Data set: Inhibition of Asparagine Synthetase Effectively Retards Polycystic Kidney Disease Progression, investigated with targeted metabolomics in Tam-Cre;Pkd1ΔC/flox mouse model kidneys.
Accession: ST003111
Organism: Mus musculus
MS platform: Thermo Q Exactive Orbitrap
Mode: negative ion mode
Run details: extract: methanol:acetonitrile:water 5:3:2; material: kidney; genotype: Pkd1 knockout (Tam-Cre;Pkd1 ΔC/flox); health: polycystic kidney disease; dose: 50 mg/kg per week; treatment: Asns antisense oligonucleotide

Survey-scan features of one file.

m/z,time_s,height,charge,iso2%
187.061,153,2.0e5,-,-
157.051,153,2.0e5,-,-
408.269,153,1.5e5,-,-
627.539,153,1.2e5,1,-
375.278,153,1.1e5,-,-
718.482,153,1.1e5,-,-
713.495,153,9.6e4,-,-
383.317,153,9.4e4,-,-
117.933,153,9.2e4,-,-
169.051,153,6.4e4,-,-
558.402,153,6.1e4,-,-
557.497,153,6.1e4,-,-
229.108,153,9.9e4,-,-
285.244,153,7.9e4,-,-
327.180,153,6.0e4,-,-
83.025,153,6.6e5,-,-
136.863,153,1.7e5,-,-
613.560,153,1.6e5,-,-
187.097,153,1.4e5,-,-
134.047,153,9.5e4,-,-
114.020,153,9.3e4,-,-
533.352,153,4.2e5,-,-
712.492,153,1.6e5,-,-
361.260,153,1.4e5,-,-
687.578,153,1.2e5,1,-
390.329,153,1.2e5,-,-
538.387,153,6.4e4,-,-
679.547,153,6.1e4,-,-
615.360,153,6.0e4,-,-
126.965,154,7.2e5,-,-
339.291,154,3.8e5,1,-
443.301,154,1.6e5,-,-
80.917,154,6.2e5,-,-
596.348,154,7.9e4,-,-
437.291,154,3.8e5,1,-
413.246,154,1.0e5,-,-
423.275,154,9.3e4,-,-
242.176,154,8.9e4,-,-
185.118,154,7.7e4,-,-
343.268,154,5.8e4,-,-
